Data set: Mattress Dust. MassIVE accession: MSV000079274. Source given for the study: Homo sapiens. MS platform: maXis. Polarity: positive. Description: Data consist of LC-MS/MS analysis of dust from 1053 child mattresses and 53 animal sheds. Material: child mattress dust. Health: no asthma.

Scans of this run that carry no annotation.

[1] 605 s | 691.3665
571.4173, 4.0
691.3665, 100.0

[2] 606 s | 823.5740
821.5226, 1.6
823.5744, 100.0

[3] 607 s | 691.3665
133.0858, 1.4
177.1110, 1.1
311.3012, 1.3
571.4158, 4.1
572.4190, 1.7
691.3661, 100.0

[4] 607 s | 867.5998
865.5524, 5.1
867.6009, 100.0

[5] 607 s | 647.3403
133.0857, 7.2
527.3871, 7.9
647.3391, 100.0

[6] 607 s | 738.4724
133.0861, 3.9
177.1122, 2.7
283.2614, 7.0
615.4485, 3.5
735.3915, 100.0
735.5216, 92.5
736.3960, 63.5
736.5253, 62.9
738.4753, 27.2

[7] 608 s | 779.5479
184.0734, 0.7
659.4680, 0.7
677.4695, 0.5
777.4957, 1.8
779.5483, 100.0

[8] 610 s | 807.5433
184.0749, 4.0
283.2584, 4.7
284.2630, 3.9
736.5209, 4.1
737.5181, 3.7
807.5445, 100.0

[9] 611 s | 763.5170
184.0722, 1.6
283.2628, 1.8
284.2657, 2.6
760.9922, 0.7
763.5163, 100.0

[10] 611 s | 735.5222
733.4717, 1.5
735.5220, 100.0

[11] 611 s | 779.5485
133.0843, 4.3
184.0743, 3.0
719.4859, 3.6
777.5012, 3.9
779.5471, 100.0

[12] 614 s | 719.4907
184.0738, 1.8
283.2593, 1.9
284.2657, 3.0
648.4711, 1.9
717.4677, 2.3
719.4906, 100.0

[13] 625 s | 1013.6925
177.1133, 4.4
1013.6931, 100.0

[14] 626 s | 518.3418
133.0848, 6.2
166.0900, 4.1
177.1120, 7.3
283.2645, 3.4
307.1072, 3.3
333.1879, 3.9
375.1989, 3.4
377.2076, 3.2
515.3896, 62.4
516.3955, 55.2
518.3417, 100.0

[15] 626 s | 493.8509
133.0849, 100.0
144.0786, 48.9
166.0886, 50.9
177.1119, 44.3
221.1387, 20.7
283.2609, 51.3
307.1087, 25.5
333.1844, 36.9
363.1721, 29.1
377.2151, 40.2
481.2579, 30.4

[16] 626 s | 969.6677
177.1116, 1.8
967.6567, 2.6
969.6704, 100.0

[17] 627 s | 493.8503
133.0847, 100.0
144.0753, 58.1
177.1136, 51.4
221.1339, 45.1
283.2599, 59.7
289.1586, 24.6
333.1873, 57.0
363.1718, 37.8
377.2136, 35.3
419.2261, 22.1
455.3345, 22.8
481.2598, 39.9

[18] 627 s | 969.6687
177.1128, 3.0
967.6534, 3.3
969.6686, 100.0

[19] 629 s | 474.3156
133.0852, 3.9
166.0871, 3.9
177.1117, 3.6
251.0458, 15.1
307.1076, 9.6
308.1101, 5.8
363.1726, 10.6
377.2115, 7.7
471.3616, 37.2
472.3669, 27.0
474.3148, 100.0

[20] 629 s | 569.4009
133.0855, 5.3
569.4020, 100.0

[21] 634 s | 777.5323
133.0875, 4.5
184.0745, 8.9
297.2779, 4.3
775.5122, 7.9
777.5328, 100.0

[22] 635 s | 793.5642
793.5642, 100.0

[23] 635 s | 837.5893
835.5736, 7.2
837.5911, 100.0

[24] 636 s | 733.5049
184.0704, 5.3
731.4979, 2.2
733.5052, 100.0

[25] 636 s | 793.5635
133.0874, 0.9
184.0697, 1.0
791.5464, 2.8
793.5630, 100.0

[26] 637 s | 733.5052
184.0729, 9.3
731.4906, 12.0
733.5063, 100.0

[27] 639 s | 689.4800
309.2754, 1.8
687.4708, 4.0
689.4810, 100.0

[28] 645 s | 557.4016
311.2956, 6.4
377.2160, 3.1
557.4000, 100.0

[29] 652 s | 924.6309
677.9700, 3.2
922.0104, 95.8
923.0139, 30.5
924.6315, 100.0

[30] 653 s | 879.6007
133.0872, 0.6
177.1114, 0.7
311.2951, 3.3
312.2963, 5.1
313.2993, 1.3
796.5095, 0.6
797.0175, 0.6
876.6558, 0.6
877.6385, 0.7
879.6014, 100.0

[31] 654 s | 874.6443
133.0852, 7.2
177.1114, 4.6
221.1373, 2.2
311.2936, 100.0
312.2971, 22.2
313.2991, 4.5
355.3213, 2.4
443.3674, 2.8
874.6495, 8.2

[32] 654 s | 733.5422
184.0733, 4.2
731.5247, 14.6
733.5408, 100.0

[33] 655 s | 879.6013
311.2938, 6.2
312.2932, 4.3
797.0170, 1.2
879.6028, 100.0

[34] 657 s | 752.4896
133.0854, 6.1
134.0884, 2.4
144.0771, 3.8
166.0884, 6.0
177.1112, 3.7
184.0736, 3.4
188.1008, 3.7
221.1391, 3.8
232.1276, 1.9
377.2189, 2.5
421.2361, 3.0
745.4240, 2.4
749.5226, 3.3
750.5096, 2.7
752.4897, 100.0

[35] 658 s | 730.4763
117.0906, 1.2
131.0724, 1.8
133.0868, 5.4
144.0774, 2.2
166.0897, 2.4
177.1115, 2.6
184.0728, 1.6
188.1026, 2.0
197.2281, 1.4
210.1134, 2.1
221.1378, 1.2
311.2996, 2.0
312.2965, 1.9
333.1835, 1.6
375.1964, 1.6
377.2158, 2.6
421.2376, 1.7
611.3286, 1.5
728.4958, 3.2
730.4763, 100.0

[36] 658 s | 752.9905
133.0866, 6.8
144.0754, 5.6
184.0704, 10.4
311.2906, 4.5
748.5186, 7.8
749.5290, 100.0
750.5316, 53.7
752.9896, 72.3

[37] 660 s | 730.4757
133.0826, 5.8
166.0890, 5.3
177.1110, 4.1
311.2935, 9.0
312.2967, 10.3
313.3022, 3.7
728.4940, 5.8
730.4758, 100.0

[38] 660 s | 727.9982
133.0864, 8.1
144.0769, 3.1
177.1122, 5.9
311.2934, 100.0
312.2973, 27.4
313.2992, 4.4

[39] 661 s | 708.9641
133.0848, 5.4
144.0743, 5.4
166.0883, 3.2
177.1091, 2.8
188.0998, 2.6
265.1674, 2.4
333.1874, 2.4
704.4910, 4.7
705.5014, 100.0
706.5031, 61.0
708.9629, 85.8

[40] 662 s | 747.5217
184.0723, 1.7
311.2932, 2.2
312.2978, 3.1
313.3000, 1.2
664.4310, 3.2
664.9459, 1.7
745.5075, 2.5
747.5202, 100.0

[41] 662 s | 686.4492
133.0867, 3.1
144.0768, 1.7
166.0883, 2.5
177.1110, 3.0
188.1021, 1.8
210.1154, 1.0
221.1367, 1.3
311.2952, 3.9
312.2970, 3.5
313.2998, 1.3
375.1969, 1.5
377.2166, 1.3
421.2344, 1.5
686.4491, 100.0

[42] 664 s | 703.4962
133.0841, 0.5
184.0747, 0.6
311.2919, 0.9
312.2985, 1.3
313.2991, 0.8
419.2230, 0.8
701.4753, 1.2
703.4963, 100.0

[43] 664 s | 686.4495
133.0840, 6.4
177.1120, 5.6
311.2944, 7.4
312.2928, 6.6
615.4496, 7.5
616.4453, 4.9
686.4494, 100.0

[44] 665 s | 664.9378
133.0851, 5.7
144.0751, 3.0
166.0909, 3.1
177.1088, 3.5
309.2819, 3.5
311.2934, 100.0
312.2965, 14.4
661.4751, 23.4
662.4792, 9.4
664.9363, 67.5

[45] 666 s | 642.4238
133.0848, 2.9
144.0758, 2.3
166.0883, 2.3
177.1130, 2.4
188.1006, 1.3
221.1375, 1.2
283.2618, 2.3
284.2652, 0.8
311.2939, 2.5
312.2969, 1.7
313.3042, 0.9
333.1852, 1.3
377.2180, 1.3
378.2180, 0.7
419.2281, 0.8
421.2408, 1.0
457.3077, 0.7
513.3738, 0.8
543.3865, 0.8
642.4224, 100.0

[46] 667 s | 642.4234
133.0840, 3.3
144.0754, 2.5
166.0894, 1.6
177.1118, 2.1
178.1143, 1.0
188.1020, 1.7
221.1395, 1.5
283.2626, 2.2
311.2934, 2.1
312.2959, 0.9
377.2145, 1.4
435.2154, 0.8
465.2697, 0.8
642.4235, 100.0

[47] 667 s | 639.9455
117.0906, 18.9
133.0849, 59.4
144.0767, 43.8
166.0889, 40.9
177.1110, 54.5
178.1156, 13.5
188.1008, 16.8
210.1138, 16.6
221.1390, 16.9
283.2627, 25.3
311.2944, 100.0
312.2982, 20.1
333.1861, 14.2
377.2134, 26.2
393.2038, 14.2
421.2410, 14.8
613.3395, 16.2

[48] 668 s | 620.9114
133.0837, 2.5
144.0748, 2.9
166.0873, 1.8
177.1114, 2.6
333.1870, 2.2
377.2105, 1.7
419.2282, 1.1
455.2385, 1.4
525.2926, 1.2
613.3298, 1.4
614.3419, 1.1
617.4476, 3.8
618.4523, 1.7
620.9106, 100.0

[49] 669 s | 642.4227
133.0861, 5.9
177.1128, 6.4
283.2605, 7.4
311.2921, 11.9
312.2941, 3.8
642.4224, 100.0

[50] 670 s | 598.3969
133.0849, 3.1
144.0763, 2.2
166.0892, 1.2
177.1113, 3.8
188.1002, 1.2
221.1365, 1.0
333.1869, 1.4
377.2108, 1.5
419.2204, 0.9
421.2413, 1.4
427.2955, 0.7
523.2640, 0.7
525.2801, 1.0
569.3180, 1.1
598.3972, 100.0

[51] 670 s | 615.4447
133.0856, 2.0
144.0767, 1.5
166.0883, 1.6
177.1118, 1.6
188.1022, 1.2
313.2988, 1.3
331.1699, 1.6
377.2154, 2.5
613.4369, 1.8
615.4434, 100.0

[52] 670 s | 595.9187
102.0665, 14.6
117.0900, 18.5
133.0856, 100.0
144.0757, 91.8
166.0891, 58.2
177.1124, 81.7
188.1033, 27.5
210.1125, 16.0
221.1357, 29.9
265.1628, 13.6
289.1624, 15.1
311.2943, 41.8
333.1893, 61.7
375.1992, 14.4
377.2163, 50.1
419.2235, 25.5
421.2392, 24.8
457.3141, 14.1
463.2494, 25.8
469.3520, 17.4
527.3895, 19.7
569.3104, 23.2

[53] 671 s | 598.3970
117.0887, 0.9
133.0861, 3.4
144.0769, 4.7
166.0891, 2.3
177.1134, 2.4
221.1381, 1.0
232.1257, 0.9
289.1590, 1.3
333.1870, 1.5
377.2151, 2.2
421.2337, 1.3
471.3286, 0.9
485.3489, 0.8
525.2867, 0.9
569.3115, 1.3
598.3964, 100.0

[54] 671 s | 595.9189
133.0853, 100.0
144.0754, 68.2
166.0886, 43.6
177.1114, 58.2
188.1022, 21.5
210.1129, 15.8
221.1368, 29.3
222.1445, 17.1
311.2969, 30.3
312.2954, 15.2
333.1887, 25.2
377.2121, 20.6
421.2373, 29.8
569.3171, 33.4

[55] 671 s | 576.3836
133.0862, 2.6
144.0758, 3.0
166.0900, 1.8
177.1110, 3.3
178.1133, 0.6
188.1021, 0.7
221.1385, 0.7
289.1648, 0.7
333.1890, 1.5
375.1982, 0.5
377.2145, 1.2
378.2173, 0.7
421.2412, 1.5
427.3006, 0.5
499.3620, 0.7
507.2886, 0.7
525.2858, 0.7
569.3140, 1.6
570.3194, 0.6
573.4263, 1.2
574.4273, 0.6
576.3842, 100.0

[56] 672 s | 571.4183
133.0853, 11.5
144.0752, 12.4
166.0885, 4.2
177.1113, 7.9
178.1134, 1.6
188.1023, 4.5
221.1374, 4.9
243.1233, 1.7
265.1606, 1.9
289.1621, 1.8
333.1830, 3.4
377.2128, 7.6
421.2382, 2.8
455.3281, 3.3
499.3642, 2.0
523.2745, 2.1
525.2833, 2.2
529.3653, 2.0
568.8877, 1.6
569.3152, 4.8
569.3857, 1.7
571.4172, 100.0

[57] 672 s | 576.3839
133.0849, 2.8
144.0770, 2.9
166.0894, 1.6
177.1116, 2.7
188.1014, 1.6
199.0934, 0.5
221.1345, 1.2
287.1470, 0.6
289.1625, 0.5
333.1870, 1.5
334.1875, 0.6
375.1968, 0.5
377.2140, 1.5
378.2120, 0.6
399.2711, 0.6
419.2254, 0.6
421.2397, 1.4
526.2901, 0.8
569.3146, 1.3
573.4285, 0.9
574.4346, 1.0
576.3840, 100.0

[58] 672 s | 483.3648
480.8283, 2.9
481.3467, 1.8
483.3646, 100.0

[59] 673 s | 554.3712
122.0631, 0.8
133.0848, 3.1
144.0769, 3.4
166.0902, 2.5
177.1106, 3.2
188.1007, 1.2
221.1390, 1.6
289.1600, 0.8
333.1869, 1.9
375.1948, 0.8
377.2122, 1.9
419.2209, 0.9
421.2400, 0.8
463.2486, 1.4
525.2854, 1.1
551.6309, 0.9
554.3704, 100.0

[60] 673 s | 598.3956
177.1122, 4.6
598.3965, 100.0

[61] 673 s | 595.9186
133.0863, 68.8
144.0762, 66.3
177.1104, 100.0
311.2941, 56.4
419.2214, 45.7

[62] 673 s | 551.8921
102.0685, 12.4
133.0863, 63.1
144.0762, 87.2
166.0887, 33.4
177.1109, 100.0
178.1142, 14.0
188.1007, 23.4
210.1134, 22.0
221.1362, 33.8
333.1846, 28.6
375.1967, 19.6
377.2115, 39.4
419.2225, 14.6
421.2387, 19.7
481.2625, 17.8
507.2769, 13.3
513.3749, 16.7
515.3513, 13.8
525.2879, 37.7

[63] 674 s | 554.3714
133.0851, 3.1
134.0912, 0.6
144.0765, 3.1
166.0875, 1.3
177.1112, 2.6
188.1031, 0.8
199.0925, 0.5
221.1375, 1.3
289.1585, 1.1
333.1893, 1.3
334.1909, 0.6
375.1954, 0.6
377.2137, 2.0
421.2426, 0.7
469.3492, 0.6
471.3333, 0.6
525.2846, 1.4
543.3889, 0.6
551.3184, 0.5
551.3873, 0.6
554.3708, 100.0
